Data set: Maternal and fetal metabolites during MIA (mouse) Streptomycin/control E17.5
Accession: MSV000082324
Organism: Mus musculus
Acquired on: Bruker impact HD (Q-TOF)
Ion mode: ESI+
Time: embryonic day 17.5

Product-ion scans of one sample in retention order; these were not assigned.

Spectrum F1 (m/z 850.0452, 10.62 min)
117.090 = 57 / 190.905 = 45 / 204.150 = 57 / 227.930 = 56 / 234.946 = 56 / 245.938 = 90 / 262.191 = 45 / 342.775 = 59 / 355.247 = 71 / 376.752 = 59 / 451.954 = 82 / 523.832 = 52 / 543.982 = 94 / 675.979 = 109 / 714.566 = 57 / 807.749 = 45 / 807.998 = 999 / 809.018 = 179 / 810.030 = 57 / 846.538 = 92 / 846.599 = 70 / 850.052 = 299

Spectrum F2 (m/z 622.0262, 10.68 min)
155.935 = 60 / 184.887 = 53 / 190.896 = 129 / 241.947 = 87 / 246.920 = 57 / 277.973 = 53 / 285.826 = 96 / 288.930 = 60 / 372.749 = 53 / 393.941 = 53 / 413.258 = 53 / 439.011 = 55 / 440.724 = 57 / 457.978 = 62 / 478.951 = 64 / 555.660 = 60 / 572.597 = 53 / 573.371 = 99 / 619.371 = 521 / 619.445 = 90 / 620.360 = 99 / 622.030 = 999

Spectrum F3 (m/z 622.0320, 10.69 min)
82.021 = 56 / 151.115 = 79 / 168.991 = 71 / 188.904 = 56 / 190.897 = 100 / 200.126 = 58 / 203.013 = 66 / 204.970 = 56 / 208.909 = 62 / 212.913 = 66 / 245.937 = 60 / 284.806 = 83 / 287.918 = 58 / 287.950 = 91 / 475.991 = 58 / 540.003 = 79 / 572.516 = 58 / 619.361 = 629 / 619.487 = 73 / 620.357 = 120 / 620.495 = 64 / 622.028 = 999

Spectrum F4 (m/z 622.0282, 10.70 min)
80.948 = 46 / 87.044 = 144 / 182.197 = 45 / 190.898 = 91 / 193.155 = 48 / 203.135 = 46 / 208.905 = 46 / 269.920 = 50 / 349.975 = 53 / 356.083 = 52 / 422.737 = 55 / 435.024 = 45 / 452.728 = 101 / 470.750 = 48 / 539.998 = 60 / 565.056 = 58 / 568.754 = 46 / 571.814 = 52 / 573.384 = 83 / 619.363 = 370 / 620.375 = 139 / 622.031 = 999

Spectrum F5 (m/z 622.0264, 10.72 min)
82.941 = 135 / 88.047 = 89 / 136.109 = 101 / 210.906 = 75 / 241.049 = 112 / 274.935 = 104 / 292.914 = 78 / 305.137 = 75 / 398.950 = 121 / 452.717 = 98 / 462.555 = 81 / 477.013 = 83 / 493.935 = 75 / 537.032 = 98 / 540.023 = 98 / 601.220 = 72 / 619.294 = 81 / 619.371 = 610 / 620.375 = 300 / 620.449 = 75 / 620.518 = 101 / 622.030 = 999

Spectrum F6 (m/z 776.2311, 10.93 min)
168.058 = 155 / 184.079 = 197 / 223.064 = 398 / 225.043 = 449 / 266.997 = 165 / 281.049 = 182 / 283.025 = 170 / 285.007 = 565 / 297.080 = 547 / 299.062 = 793 / 300.072 = 239 / 355.069 = 999 / 356.074 = 242 / 359.022 = 523 / 371.099 = 877 / 372.109 = 308 / 373.081 = 215 / 445.110 = 266 / 446.120 = 182 / 557.342 = 150 / 693.996 = 147 / 776.236 = 278

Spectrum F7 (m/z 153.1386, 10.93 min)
115.965 = 239 / 153.138 = 999

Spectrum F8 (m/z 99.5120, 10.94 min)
88.002 = 523 / 97.009 = 968 / 97.508 = 211 / 98.005 = 375 / 99.513 = 999

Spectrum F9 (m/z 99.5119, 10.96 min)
88.005 = 333 / 97.009 = 999

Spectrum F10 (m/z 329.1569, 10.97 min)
90.975 = 109 / 125.131 = 131 / 160.916 = 92 / 162.102 = 87 / 162.909 = 118 / 184.886 = 131 / 191.041 = 118 / 225.106 = 96 / 233.898 = 92 / 235.893 = 100 / 261.884 = 166 / 262.807 = 109 / 263.854 = 153 / 271.810 = 118 / 271.923 = 92 / 273.025 = 113 / 281.897 = 105 / 282.303 = 153 / 285.813 = 100 / 288.905 = 122 / 327.194 = 100 / 329.156 = 999

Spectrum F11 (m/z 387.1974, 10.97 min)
80.947 = 136 / 184.890 = 50 / 196.854 = 47 / 235.900 = 71 / 249.060 = 56 / 252.864 = 65 / 254.147 = 83 / 258.001 = 89 / 277.984 = 56 / 312.824 = 50 / 322.044 = 50 / 324.991 = 50 / 341.197 = 254 / 342.772 = 163 / 344.738 = 62 / 361.890 = 50 / 370.759 = 71 / 383.831 = 109 / 385.123 = 68 / 385.230 = 74 / 385.259 = 278 / 387.198 = 999

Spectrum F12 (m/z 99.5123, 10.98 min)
79.002 = 910 / 97.011 = 999 / 98.009 = 321

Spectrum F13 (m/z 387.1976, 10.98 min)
82.947 = 116 / 83.086 = 70 / 90.977 = 84 / 111.080 = 60 / 143.013 = 77 / 153.016 = 63 / 178.955 = 91 / 190.905 = 113 / 199.219 = 77 / 209.799 = 141 / 234.037 = 49 / 301.003 = 120 / 302.821 = 81 / 304.301 = 63 / 314.672 = 113 / 322.804 = 63 / 339.212 = 88 / 362.782 = 91 / 372.006 = 91 / 385.260 = 763 / 385.348 = 63 / 387.201 = 999

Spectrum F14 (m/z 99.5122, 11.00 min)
79.000 = 178 / 87.959 = 220 / 97.009 = 999 / 98.005 = 642

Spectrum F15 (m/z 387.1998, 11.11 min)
80.949 = 235 / 90.965 = 63 / 115.963 = 179 / 181.140 = 97 / 184.887 = 160 / 207.025 = 93 / 218.855 = 67 / 219.028 = 93 / 222.193 = 93 / 222.867 = 119 / 260.114 = 93 / 285.152 = 112 / 312.813 = 97 / 324.815 = 82 / 329.184 = 138 / 341.183 = 164 / 342.774 = 71 / 343.995 = 75 / 362.835 = 75 / 363.820 = 56 / 385.262 = 462 / 387.200 = 999

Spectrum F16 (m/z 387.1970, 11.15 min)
80.948 = 255 / 109.042 = 88 / 127.961 = 69 / 137.062 = 78 / 162.904 = 160 / 184.891 = 88 / 190.903 = 114 / 200.866 = 88 / 220.839 = 65 / 220.861 = 147 / 243.890 = 75 / 272.826 = 78 / 278.805 = 62 / 278.948 = 85 / 324.776 = 65 / 334.988 = 69 / 339.346 = 82 / 341.195 = 199 / 343.775 = 72 / 363.830 = 85 / 385.253 = 255 / 387.197 = 999

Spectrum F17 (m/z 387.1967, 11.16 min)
80.948 = 265 / 83.022 = 94 / 135.969 = 68 / 136.121 = 68 / 139.141 = 44 / 151.039 = 68 / 184.887 = 115 / 190.897 = 100 / 191.907 = 74 / 200.027 = 106 / 218.922 = 62 / 241.877 = 62 / 247.168 = 47 / 249.079 = 65 / 281.066 = 50 / 296.233 = 44 / 332.230 = 82 / 341.184 = 130 / 342.213 = 94 / 346.971 = 62 / 385.263 = 442 / 387.199 = 999

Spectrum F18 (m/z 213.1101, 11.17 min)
130.089 = 219 / 135.116 = 62 / 147.036 = 77 / 155.143 = 91 / 191.929 = 55 / 213.109 = 999

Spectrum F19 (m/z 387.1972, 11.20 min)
80.944 = 80 / 109.098 = 116 / 143.964 = 108 / 184.894 = 72 / 218.075 = 56 / 220.858 = 76 / 283.140 = 64 / 315.990 = 204 / 326.829 = 92 / 331.665 = 72 / 339.350 = 68 / 341.186 = 260 / 342.775 = 184 / 365.058 = 92 / 381.824 = 64 / 384.985 = 64 / 385.254 = 519 / 387.197 = 999

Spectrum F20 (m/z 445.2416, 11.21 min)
120.983 = 81 / 121.965 = 78 / 140.872 = 91 / 162.997 = 87 / 180.895 = 58 / 184.976 = 97 / 191.020 = 129 / 208.821 = 81 / 233.178 = 78 / 241.978 = 139 / 354.237 = 81 / 369.759 = 107 / 372.834 = 74 / 380.758 = 78 / 383.746 = 78 / 384.791 = 120 / 385.119 = 78 / 388.820 = 61 / 399.157 = 81 / 432.134 = 94 / 443.285 = 91 / 445.239 = 999

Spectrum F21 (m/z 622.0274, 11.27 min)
117.962 = 132 / 135.006 = 89 / 157.108 = 125 / 169.090 = 111 / 190.903 = 121 / 231.992 = 132 / 247.932 = 100 / 267.940 = 107 / 284.808 = 111 / 322.972 = 93 / 373.936 = 118 / 387.231 = 107 / 400.710 = 89 / 539.993 = 125 / 541.008 = 128 / 565.221 = 100 / 595.912 = 96 / 618.404 = 111 / 619.370 = 867 / 620.370 = 396 / 620.446 = 111 / 622.029 = 999

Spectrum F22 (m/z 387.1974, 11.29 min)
80.948 = 812 / 90.969 = 142 / 109.069 = 171 / 114.086 = 209 / 133.980 = 171 / 140.954 = 171 / 149.040 = 134 / 170.032 = 186 / 173.014 = 209 / 184.888 = 209 / 222.862 = 164 / 252.877 = 142 / 267.020 = 179 / 283.160 = 216 / 312.757 = 149 / 339.355 = 156 / 341.183 = 291 / 346.989 = 179 / 361.822 = 484 / 371.339 = 238 / 372.231 = 164 / 385.255 = 999

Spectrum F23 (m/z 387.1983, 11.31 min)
80.947 = 109 / 107.962 = 148 / 137.978 = 74 / 140.000 = 64 / 164.904 = 106 / 184.892 = 102 / 188.073 = 95 / 220.861 = 148 / 226.068 = 64 / 238.906 = 74 / 250.875 = 74 / 266.250 = 88 / 286.011 = 113 / 302.981 = 78 / 324.801 = 81 / 340.767 = 88 / 346.968 = 71 / 361.992 = 95 / 369.190 = 67 / 385.256 = 603 / 385.288 = 187 / 387.199 = 999

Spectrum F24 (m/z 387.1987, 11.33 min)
83.016 = 96 / 115.964 = 70 / 129.974 = 99 / 135.007 = 118 / 143.961 = 67 / 186.992 = 61 / 216.915 = 83 / 251.124 = 96 / 260.123 = 118 / 267.269 = 67 / 292.800 = 80 / 302.818 = 64 / 317.177 = 93 / 341.203 = 86 / 361.817 = 96 / 362.833 = 74 / 363.772 = 64 / 368.960 = 77 / 385.203 = 131 / 385.257 = 637 / 385.314 = 67 / 387.199 = 999

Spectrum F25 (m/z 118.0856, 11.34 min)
94.944 = 51 / 118.085 = 999

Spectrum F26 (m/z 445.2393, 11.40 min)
107.969 = 71 / 129.051 = 110 / 184.886 = 235 / 206.916 = 52 / 218.921 = 64 / 231.081 = 55 / 276.041 = 52 / 278.823 = 68 / 280.859 = 55 / 299.146 = 74 / 331.161 = 84 / 342.725 = 52 / 364.118 = 77 / 382.838 = 126 / 385.258 = 87 / 399.234 = 87 / 406.736 = 55 / 419.989 = 77 / 437.845 = 71 / 443.293 = 177 / 443.339 = 293 / 445.239 = 999

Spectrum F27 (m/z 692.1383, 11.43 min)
87.042 = 86 / 177.113 = 55 / 190.901 = 137 / 208.918 = 70 / 227.052 = 53 / 233.175 = 60 / 284.803 = 70 / 285.009 = 96 / 299.071 = 146 / 301.057 = 61 / 303.057 = 63 / 303.108 = 53 / 356.072 = 94 / 357.064 = 78 / 358.065 = 73 / 358.819 = 89 / 372.102 = 71 / 504.679 = 60 / 689.167 = 83 / 689.439 = 152 / 690.447 = 83 / 692.137 = 999

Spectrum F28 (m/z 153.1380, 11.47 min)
124.081 = 100 / 153.139 = 999

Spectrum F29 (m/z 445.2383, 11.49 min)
82.946 = 114 / 175.150 = 96 / 179.102 = 88 / 217.884 = 105 / 242.850 = 158 / 258.846 = 162 / 267.108 = 118 / 267.196 = 83 / 269.040 = 96 / 319.090 = 79 / 338.982 = 79 / 342.767 = 83 / 367.047 = 114 / 380.837 = 83 / 399.237 = 263 / 402.732 = 79 / 408.308 = 153 / 420.677 = 96 / 442.255 = 101 / 443.290 = 280 / 443.337 = 241 / 445.240 = 999

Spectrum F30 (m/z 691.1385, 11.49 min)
115.960 = 100 / 117.089 = 202 / 186.125 = 113 / 190.903 = 110 / 206.143 = 103 / 223.062 = 146 / 225.044 = 239 / 227.038 = 146 / 254.175 = 106 / 284.813 = 123 / 301.059 = 173 / 356.105 = 113 / 358.061 = 136 / 358.812 = 242 / 372.102 = 123 / 373.093 = 106 / 402.738 = 126 / 528.639 = 139 / 643.474 = 120 / 644.470 = 133 / 689.440 = 345 / 691.143 = 999

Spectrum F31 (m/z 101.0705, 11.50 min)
89.002 = 261 / 101.070 = 999

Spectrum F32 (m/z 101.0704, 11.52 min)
98.007 = 230 / 101.070 = 999

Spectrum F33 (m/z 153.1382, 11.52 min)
95.048 = 125 / 111.904 = 173 / 112.087 = 154 / 135.085 = 139 / 135.919 = 86 / 153.139 = 999

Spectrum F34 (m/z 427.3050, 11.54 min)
80.947 = 94 / 138.906 = 45 / 140.898 = 40 / 158.984 = 47 / 174.007 = 45 / 231.090 = 68 / 233.903 = 50 / 239.830 = 64 / 258.812 = 57 / 284.807 = 68 / 290.993 = 66 / 326.107 = 50 / 339.180 = 47 / 360.800 = 90 / 361.835 = 83 / 368.800 = 50 / 369.253 = 57 / 380.846 = 42 / 381.831 = 71 / 387.327 = 57 / 399.404 = 61 / 427.304 = 999

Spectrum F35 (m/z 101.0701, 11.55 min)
88.984 = 110 / 98.006 = 163 / 99.010 = 203 / 99.115 = 47 / 101.070 = 999

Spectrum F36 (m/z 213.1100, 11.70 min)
99.082 = 83 / 130.084 = 285 / 151.110 = 175 / 172.952 = 96 / 185.055 = 110 / 213.107 = 999

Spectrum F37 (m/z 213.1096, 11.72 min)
83.084 = 102 / 130.079 = 47 / 195.122 = 75 / 206.007 = 87 / 213.110 = 999

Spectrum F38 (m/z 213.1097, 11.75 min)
96.922 = 62 / 111.113 = 53 / 130.085 = 122 / 132.091 = 83 / 141.092 = 80 / 147.041 = 83 / 149.057 = 89 / 153.164 = 50 / 171.942 = 62 / 189.888 = 77 / 213.111 = 999

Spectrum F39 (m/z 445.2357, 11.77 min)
80.947 = 44 / 115.963 = 62 / 200.200 = 34 / 205.069 = 64 / 284.814 = 38 / 315.831 = 60 / 322.926 = 44 / 332.114 = 34 / 341.202 = 123 / 342.771 = 48 / 381.204 = 34 / 387.226 = 44 / 398.815 = 36 / 402.725 = 64 / 411.317 = 36 / 427.273 = 38 / 436.726 = 36 / 442.797 = 62 / 443.061 = 46 / 443.243 = 88 / 443.323 = 221 / 445.241 = 999

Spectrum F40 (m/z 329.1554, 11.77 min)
80.948 = 231 / 118.969 = 78 / 162.908 = 96 / 212.887 = 242 / 222.862 = 85 / 242.728 = 71 / 242.866 = 103 / 247.872 = 96 / 260.819 = 71 / 263.891 = 313 / 281.899 = 124 / 283.093 = 82 / 283.156 = 71 / 283.244 = 85 / 286.993 = 110 / 288.250 = 78 / 304.882 = 75 / 308.833 = 75 / 327.163 = 82 / 327.207 = 185 / 327.267 = 92 / 329.155 = 999

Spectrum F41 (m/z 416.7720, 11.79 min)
80.946 = 999 / 90.978 = 79 / 133.026 = 98 / 156.983 = 61 / 194.948 = 64 / 206.897 = 68 / 208.911 = 72 / 216.912 = 57 / 247.899 = 61 / 248.967 = 117 / 253.905 = 79 / 271.983 = 76 / 300.820 = 129 / 313.152 = 61 / 334.978 = 110 / 361.156 = 76 / 376.323 = 64 / 390.977 = 68 / 392.990 = 98 / 414.253 = 121 / 414.891 = 61 / 415.235 = 227

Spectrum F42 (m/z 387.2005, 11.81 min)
80.946 = 139 / 80.974 = 77 / 129.984 = 53 / 133.979 = 71 / 178.843 = 53 / 184.885 = 71 / 190.889 = 85 / 220.870 = 141 / 222.852 = 118 / 224.873 = 59 / 235.220 = 53 / 237.097 = 74 / 256.815 = 77 / 260.961 = 97 / 283.149 = 109 / 340.903 = 65 / 341.192 = 245 / 341.735 = 68 / 364.816 = 59 / 385.260 = 834 / 385.334 = 77 / 387.199 = 999

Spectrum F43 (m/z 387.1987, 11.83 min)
80.948 = 51 / 132.014 = 64 / 138.134 = 43 / 149.022 = 54 / 178.047 = 56 / 184.885 = 73 / 190.902 = 41 / 197.118 = 69 / 216.923 = 47 / 284.759 = 62 / 301.209 = 47 / 313.776 = 47 / 314.189 = 52 / 339.346 = 43 / 341.201 = 71 / 344.018 = 51 / 344.771 = 101 / 344.877 = 47 / 375.767 = 62 / 385.255 = 410 / 385.298 = 103 / 387.198 = 999

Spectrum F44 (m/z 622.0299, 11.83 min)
101.069 = 74 / 145.909 = 80 / 175.136 = 101 / 226.926 = 69 / 254.930 = 82 / 316.204 = 72 / 349.952 = 80 / 351.960 = 104 / 414.712 = 74 / 463.768 = 69 / 477.990 = 101 / 515.324 = 117 / 541.019 = 88 / 558.016 = 181 / 582.523 = 82 / 618.422 = 82 / 618.689 = 93 / 619.364 = 999 / 619.611 = 82 / 620.283 = 69 / 620.385 = 181 / 622.031 = 927

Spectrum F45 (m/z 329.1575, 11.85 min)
162.906 = 281 / 228.897 = 114 / 230.895 = 147 / 233.862 = 128 / 240.271 = 86 / 243.069 = 128 / 245.881 = 133 / 253.906 = 76 / 255.905 = 105 / 256.175 = 90 / 261.896 = 105 / 263.856 = 100 / 263.892 = 409 / 265.240 = 76 / 265.875 = 119 / 276.892 = 71 / 281.891 = 90 / 286.903 = 162 / 286.986 = 86 / 290.834 = 71 / 327.385 = 147 / 329.156 = 999

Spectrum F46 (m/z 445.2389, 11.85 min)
80.947 = 64 / 133.096 = 64 / 140.068 = 73 / 156.977 = 70 / 162.909 = 70 / 167.032 = 76 / 174.005 = 76 / 183.176 = 116 / 190.908 = 95 / 208.913 = 86 / 226.954 = 76 / 235.106 = 73 / 242.853 = 128 / 300.260 = 67 / 353.830 = 70 / 374.726 = 67 / 385.132 = 101 / 399.212 = 122 / 399.661 = 70 / 443.281 = 119 / 443.334 = 324 / 445.239 = 999

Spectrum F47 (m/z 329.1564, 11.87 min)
80.942 = 207 / 117.964 = 139 / 134.001 = 118 / 149.060 = 126 / 157.016 = 110 / 162.904 = 110 / 174.139 = 114 / 180.919 = 101 / 182.973 = 97 / 241.874 = 93 / 245.878 = 101 / 251.893 = 135 / 254.905 = 101 / 265.893 = 97 / 270.963 = 97 / 272.205 = 110 / 279.820 = 97 / 283.149 = 97 / 305.176 = 139 / 309.164 = 110 / 327.179 = 105 / 329.157 = 999

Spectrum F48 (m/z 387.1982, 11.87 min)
80.942 = 94 / 82.947 = 153 / 145.098 = 35 / 184.892 = 61 / 199.920 = 59 / 207.029 = 35 / 216.908 = 48 / 232.098 = 31 / 284.262 = 44 / 299.876 = 33 / 300.830 = 39 / 329.176 = 64 / 339.050 = 48 / 341.195 = 151 / 342.190 = 35 / 349.130 = 33 / 355.280 = 57 / 376.190 = 61 / 384.472 = 26 / 385.208 = 81 / 385.252 = 471 / 387.199 = 999

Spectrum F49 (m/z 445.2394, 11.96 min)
147.001 = 81 / 162.908 = 115 / 184.893 = 84 / 195.008 = 101 / 210.892 = 88 / 216.933 = 108 / 219.135 = 98 / 242.845 = 125 / 244.841 = 122 / 269.105 = 91 / 291.225 = 101 / 322.828 = 88 / 397.716 = 84 / 399.237 = 189 / 416.397 = 88 / 420.969 = 98 / 442.910 = 138 / 443.133 = 84 / 443.253 = 88 / 443.298 = 199 / 443.337 = 253 / 445.244 = 999

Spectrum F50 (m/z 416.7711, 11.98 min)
80.948 = 999 / 82.942 = 67 / 90.977 = 112 / 184.892 = 60 / 202.093 = 97 / 210.824 = 130 / 217.187 = 119 / 233.010 = 75 / 235.168 = 97 / 246.030 = 86 / 261.893 = 67 / 279.906 = 75 / 299.266 = 78 / 300.815 = 56 / 303.157 = 60 / 363.165 = 56 / 368.221 = 67 / 369.231 = 97 / 371.828 = 60 / 372.146 = 60 / 414.334 = 67 / 415.269 = 93

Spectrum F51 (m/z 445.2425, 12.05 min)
80.947 = 52 / 107.967 = 75 / 133.982 = 56 / 150.970 = 46 / 153.059 = 46 / 208.892 = 42 / 230.945 = 46 / 231.044 = 92 / 299.140 = 50 / 311.189 = 52 / 339.094 = 54 / 355.074 = 59 / 399.237 = 69 / 400.201 = 44 / 402.111 = 46 / 402.847 = 65 / 404.977 = 46 / 419.802 = 105 / 426.025 = 44 / 426.968 = 59 / 443.332 = 194 / 445.244 = 999

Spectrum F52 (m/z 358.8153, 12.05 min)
111.116 = 117 / 151.116 = 130 / 183.008 = 122 / 190.909 = 85 / 191.909 = 72 / 210.904 = 130 / 217.063 = 99 / 218.169 = 85 / 218.915 = 108 / 221.001 = 72 / 221.107 = 72 / 272.036 = 90 / 299.839 = 108 / 312.001 = 99 / 314.781 = 122 / 316.849 = 117 / 333.917 = 54 / 356.306 = 90 / 357.189 = 999 / 357.256 = 171 / 357.292 = 95

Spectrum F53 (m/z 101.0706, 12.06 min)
92.949 = 48 / 98.007 = 217 / 101.071 = 999

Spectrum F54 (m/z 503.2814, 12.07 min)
80.949 = 53 / 140.069 = 63 / 175.130 = 43 / 182.872 = 46 / 196.007 = 61 / 198.087 = 41 / 210.016 = 40 / 244.822 = 44 / 268.057 = 41 / 286.790 = 40 / 332.962 = 44 / 335.009 = 69 / 361.008 = 46 / 411.257 = 44 / 423.991 = 55 / 436.981 = 56 / 455.266 = 41 / 457.273 = 61 / 458.047 = 41 / 463.012 = 44 / 501.332 = 69 / 503.280 = 999

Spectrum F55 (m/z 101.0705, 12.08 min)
89.004 = 74 / 98.009 = 124 / 101.071 = 999

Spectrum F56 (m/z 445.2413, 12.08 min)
80.947 = 174 / 82.944 = 49 / 90.969 = 47 / 118.967 = 39 / 148.981 = 49 / 165.063 = 59 / 167.146 = 47 / 184.892 = 47 / 187.003 = 41 / 200.853 = 43 / 216.917 = 39 / 242.847 = 33 / 243.854 = 51 / 253.047 = 53 / 268.845 = 35 / 299.137 = 37 / 304.987 = 33 / 353.689 = 39 / 399.239 = 74 / 443.285 = 158 / 443.336 = 104 / 445.240 = 999

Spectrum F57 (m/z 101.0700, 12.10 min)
78.928 = 36 / 99.007 = 53 / 101.070 = 999

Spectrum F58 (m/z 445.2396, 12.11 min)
80.946 = 62 / 82.943 = 48 / 127.091 = 47 / 158.963 = 41 / 175.004 = 59 / 208.895 = 67 / 216.915 = 36 / 242.851 = 44 / 258.938 = 52 / 274.839 = 44 / 276.973 = 33 / 283.108 = 48 / 310.829 = 41 / 328.804 = 37 / 354.842 = 34 / 397.239 = 34 / 398.748 = 33 / 399.236 = 55 / 407.099 = 33 / 443.292 = 69 / 443.333 = 326 / 445.242 = 999

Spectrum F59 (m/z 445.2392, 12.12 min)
80.948 = 110 / 107.964 = 50 / 204.912 = 48 / 206.896 = 48 / 211.014 = 41 / 242.841 = 48 / 242.862 = 50 / 278.762 = 46 / 279.056 = 58 / 292.196 = 70 / 302.934 = 41 / 339.162 = 50 / 342.778 = 89 / 359.165 = 46 / 360.759 = 50 / 381.786 = 77 / 399.224 = 70 / 399.805 = 54 / 443.299 = 101 / 443.332 = 112 / 443.739 = 50 / 445.237 = 999

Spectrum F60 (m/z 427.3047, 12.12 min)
80.945 = 47 / 90.961 = 54 / 135.003 = 45 / 146.912 = 43 / 161.970 = 43 / 162.997 = 47 / 163.863 = 54 / 184.887 = 124 / 208.909 = 103 / 228.224 = 60 / 256.814 = 30 / 258.890 = 45 / 308.885 = 43 / 310.834 = 41 / 360.926 = 49 / 371.044 = 41 / 381.035 = 49 / 385.242 = 34 / 424.449 = 62 / 425.288 = 133 / 425.460 = 109 / 427.301 = 999

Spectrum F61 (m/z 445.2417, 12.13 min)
89.058 = 69 / 90.976 = 75 / 101.069 = 80 / 107.966 = 164 / 132.964 = 57 / 191.095 = 75 / 206.893 = 89 / 242.852 = 115 / 275.878 = 69 / 304.959 = 63 / 306.891 = 60 / 329.822 = 77 / 330.984 = 60 / 343.777 = 75 / 353.239 = 80 / 376.938 = 66 / 399.181 = 72 / 399.247 = 164 / 400.239 = 60 / 443.284 = 80 / 443.338 = 241 / 445.236 = 999

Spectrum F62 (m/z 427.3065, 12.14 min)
80.947 = 84 / 85.102 = 102 / 90.976 = 93 / 115.129 = 50 / 125.033 = 67 / 184.886 = 47 / 190.905 = 67 / 213.008 = 58 / 214.994 = 76 / 218.921 = 90 / 220.853 = 58 / 230.883 = 90 / 262.894 = 119 / 312.102 = 73 / 349.009 = 55 / 361.820 = 122 / 385.169 = 52 / 397.214 = 50 / 424.446 = 55 / 425.283 = 128 / 425.451 = 169 / 427.304 = 999

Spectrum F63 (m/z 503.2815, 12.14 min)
104.981 = 69 / 106.950 = 62 / 155.071 = 47 / 180.099 = 45 / 182.918 = 73 / 184.890 = 88 / 225.012 = 56 / 273.014 = 56 / 274.885 = 58 / 300.822 = 52 / 304.834 = 65 / 334.871 = 58 / 342.770 = 114 / 374.189 = 52 / 418.986 = 75 / 420.809 = 56 / 438.715 = 65 / 454.826 = 54 / 458.278 = 116 / 501.335 = 99 / 501.368 = 69 / 503.283 = 999
